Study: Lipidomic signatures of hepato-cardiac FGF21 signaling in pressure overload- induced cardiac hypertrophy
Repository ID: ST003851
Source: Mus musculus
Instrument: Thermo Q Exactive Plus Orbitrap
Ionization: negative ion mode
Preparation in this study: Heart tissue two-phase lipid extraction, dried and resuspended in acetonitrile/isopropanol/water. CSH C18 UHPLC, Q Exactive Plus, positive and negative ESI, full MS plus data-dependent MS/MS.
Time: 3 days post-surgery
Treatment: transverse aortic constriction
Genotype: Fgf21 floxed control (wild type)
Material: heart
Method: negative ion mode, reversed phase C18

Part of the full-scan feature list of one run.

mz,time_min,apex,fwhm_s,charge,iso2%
528.1871,2.99,1.1e5,7,-,-
837.4913,2.99,1.1e5,4,-,-
243.9530,2.99,1.0e5,8,-,-
525.1879,2.99,8.1e4,7,-,-
516.1873,2.99,7.7e4,4,-,-
906.0138,2.99,7.4e4,5,-,-
503.1922,2.99,7.3e4,4,-,-
492.7817,2.99,7.0e4,7,-,-
445.0122,2.99,6.7e4,12,-,-
655.0412,2.99,6.3e4,14,-,-
505.0116,2.99,6.0e4,16,-,-
645.1302,2.99,6.0e4,4,-,-
591.0282,2.99,6.0e4,18,-,-
514.2244,3.00,2.3e5,9,1,-
403.3071,3.00,2.0e5,7,1,-
343.8534,3.00,2.0e5,7,-,-
332.8273,3.00,1.8e5,7,-,-
531.1870,3.00,1.4e5,7,-,-
340.8602,3.00,1.3e5,10,-,-
265.1481,3.00,1.0e5,5,-,-
387.0268,3.00,9.3e4,12,-,-
825.0737,3.00,8.7e4,7,1,-
530.1875,3.00,8.3e4,7,-,-
340.9408,3.00,7.7e4,8,-,-
423.0080,3.00,7.5e4,14,-,-
353.0045,3.00,7.0e4,21,-,-
331.8294,3.00,7.0e4,10,-,-
367.0041,3.00,6.7e4,13,-,-
675.0468,3.00,6.5e4,14,-,-
301.0120,3.00,6.4e4,15,-,-
313.8631,3.00,6.1e4,10,-,-
161.9124,3.01,2.6e5,9,-,-
473.2830,3.01,1.2e5,9,-,-
440.2242,3.01,1.0e5,7,-,-
183.9162,3.01,7.8e4,13,-,-
907.0113,3.01,7.0e4,6,-,-
465.0181,3.01,6.9e4,17,-,-
451.0027,3.01,6.5e4,16,-,-
551.0332,3.01,6.5e4,12,-,-
397.0308,3.01,6.4e4,11,-,-
240.8900,3.01,6.3e4,9,-,-
581.0241,3.01,6.1e4,11,-,-
579.0278,3.01,6.1e4,16,-,-
199.8638,3.02,1.5e5,9,-,-
190.8583,3.02,1.0e5,11,-,-
469.0298,3.02,8.0e4,15,-,-
156.8970,3.02,6.5e4,7,-,-
229.0090,3.03,9.2e4,19,-,-
293.1763,3.03,8.9e4,10,-,-
230.9883,3.03,8.4e4,5,-,-
447.0277,3.03,7.9e4,16,-,-
192.9885,3.03,7.5e4,19,-,-
324.8947,3.03,7.0e4,12,-,-
297.1628,3.03,6.9e4,10,-,-
561.0373,3.03,6.9e4,12,-,-
611.0339,3.03,6.8e4,13,-,-
515.0150,3.03,6.5e4,16,-,-
241.0103,3.04,1.6e5,14,-,-
355.0204,3.04,1.5e5,14,-,-
323.0139,3.04,1.2e5,14,-,-
273.0170,3.04,1.1e5,12,-,-
341.0043,3.04,1.1e5,17,-,-
373.0111,3.04,1.1e5,15,-,-
405.0171,3.04,1.0e5,14,-,-
212.9974,3.04,9.5e4,7,-,-
245.0042,3.04,7.3e4,7,-,-
395.0154,3.04,7.2e4,13,-,-
487.0209,3.04,7.1e4,15,-,-
305.0233,3.04,7.1e4,16,-,-
599.0345,3.04,7.0e4,10,-,-
365.0247,3.04,7.0e4,14,-,-
647.0528,3.04,6.5e4,11,-,-
429.0371,3.04,6.5e4,11,-,-
557.0254,3.04,6.1e4,14,-,-
255.0262,3.04,5.9e4,13,-,-
657.0563,3.04,5.9e4,13,-,-
333.0187,3.05,8.1e4,12,-,-
353.0247,3.05,7.8e4,26,-,-
303.0075,3.05,7.8e4,21,-,-
601.0309,3.05,7.1e4,12,-,-
492.3466,3.19,1.5e5,6,1,-
256.9553,3.28,7.6e4,47,-,-
511.2772,3.36,1.1e5,5,1,-
173.9251,3.36,8.9e4,44,-,-
425.3071,3.43,1.8e5,5,1,-
882.5519,3.52,7.7e4,25,1,-
624.4254,3.57,1.6e5,7,1,-
841.5037,3.75,1.8e5,6,1,-
161.8929,3.76,6.7e4,16,-,-
415.2118,3.79,9.1e4,6,-,-
212.9973,3.79,7.5e4,24,-,-
198.9410,3.81,7.8e4,35,-,-
245.0042,3.81,7.7e4,9,-,-
341.8849,3.81,6.1e4,45,-,-
867.5197,3.82,1.3e5,6,1,24
526.1702,3.82,1.0e5,5,-,-
308.9980,3.82,8.0e4,7,-,-
305.0233,3.82,6.5e4,10,-,-
369.0362,3.82,6.3e4,8,-,-
412.1929,3.83,1.8e5,6,1,-
511.2773,3.83,1.2e5,4,-,-
337.0300,3.83,6.4e4,14,-,-
230.9883,3.83,6.4e4,13,-,-
428.1877,3.83,6.3e4,5,-,-
405.0172,3.84,8.8e4,13,-,-
447.0278,3.84,6.5e4,14,-,-
399.0267,3.84,6.1e4,12,-,-
793.5040,4.08,9.0e4,7,1,-
882.5517,4.08,6.8e4,7,-,-
867.5198,4.13,1.0e5,5,1,-
843.5195,4.13,8.7e4,4,1,-
854.4992,4.13,6.8e4,10,-,-
220.8868,4.14,9.0e4,6,-,-
880.5149,4.22,1.2e5,11,-,-
764.4671,4.23,6.9e4,6,1,-
212.9973,4.24,6.9e4,14,-,-
846.5303,4.29,1.9e5,9,1,17
896.5466,4.31,1.6e5,7,1,18
830.4994,4.37,7.4e4,12,-,-
300.7845,4.39,9.5e4,61,-,-
417.8764,4.39,9.5e4,69,-,-
881.5200,4.40,1.8e5,7,-,-
234.8196,4.41,1.0e5,101,-,-
299.7767,4.41,8.1e4,53,-,-
855.5039,4.42,6.0e4,7,-,-
882.5234,4.43,1.0e5,7,1,-
259.9042,4.47,6.4e4,55,-,-
817.5040,4.48,1.0e5,7,-,-
821.5910,4.52,9.2e4,6,1,-
808.4934,4.55,9.4e4,6,1,-
857.5197,4.56,1.9e5,7,1,-
882.5516,4.57,8.1e4,6,1,-
761.5463,4.64,7.0e4,6,1,-
652.4570,4.67,1.5e5,10,1,-
217.8777,4.69,1.1e5,128,-,-
197.8558,4.69,1.1e5,75,-,-
243.8992,4.72,1.1e5,121,-,-
244.8971,4.72,1.1e5,72,-,-
192.8554,4.72,6.4e4,107,-,-
243.9529,4.74,1.0e5,57,-,-
844.5147,4.75,1.5e5,8,1,-
743.4881,4.75,1.0e5,11,1,-
227.9066,4.75,8.8e4,44,-,-
230.9883,4.76,6.3e4,19,-,-
244.9170,4.76,6.1e4,62,-,-
1071.4920,4.77,6.7e4,6,1,-
349.8172,4.78,1.1e5,46,-,-
212.9974,4.78,6.6e4,33,-,-
288.9040,4.78,6.3e4,47,-,-
938.5936,4.79,1.1e5,7,1,-
446.8044,4.79,8.2e4,59,-,-
762.5094,4.79,6.2e4,15,-,-
219.8323,4.80,1.8e5,77,-,-
798.5305,4.80,1.6e5,11,1,-
283.7818,4.80,1.3e5,39,-,-
277.8749,4.80,1.1e5,79,-,-
456.8331,4.80,8.7e4,63,-,-
720.5391,4.82,1.8e5,8,1,-
894.5672,4.82,6.3e4,7,-,-
212.9973,4.84,7.4e4,6,-,-
409.3119,4.87,1.4e5,5,1,-
834.5308,4.87,8.6e4,8,1,-
245.0042,4.89,6.7e4,16,-,-
795.5193,4.90,9.7e4,7,1,-
825.5394,4.91,9.8e4,4,-,-
874.5625,4.91,8.1e4,7,1,-
212.9971,4.92,7.6e4,6,-,-
287.9039,4.93,2.4e5,69,-,-
971.4602,4.93,9.6e4,7,1,-
769.5034,4.94,2.3e5,7,1,-
399.8869,4.95,6.0e4,30,-,-
221.8292,4.95,6.0e4,61,-,-
229.8612,4.96,1.6e5,38,-,-
226.9088,4.96,6.5e4,64,-,-
856.5509,5.01,2.0e5,8,1,-
230.9881,5.06,7.8e4,6,-,-
804.4988,5.07,1.3e5,8,1,-
322.7982,5.08,8.5e4,36,-,-
245.0041,5.09,7.8e4,13,-,-
761.4965,5.09,7.5e4,7,-,-
218.9880,5.10,1.4e5,168,-,-
749.5457,5.10,1.2e5,7,1,-
806.4987,5.11,2.6e5,11,1,-
810.5096,5.11,1.2e5,8,1,-
212.9973,5.11,9.5e4,13,-,-
358.8483,5.11,9.0e4,27,-,-
760.4931,5.12,1.7e5,7,-,-
230.9874,5.12,8.2e4,7,-,-
331.8293,5.12,7.5e4,15,-,-
334.8243,5.12,6.5e4,26,-,-
860.5462,5.13,1.2e5,6,-,-
421.0123,5.13,6.9e4,15,-,-
858.5659,5.13,6.2e4,15,-,-
301.9559,5.14,1.5e5,19,-,-
359.8462,5.14,1.3e5,36,-,-
314.8610,5.14,9.1e4,22,-,-
332.8273,5.15,1.7e5,19,-,-
216.8455,5.15,9.9e4,51,-,-
243.9135,5.15,8.7e4,20,-,-
183.8551,5.15,8.5e4,26,-,-
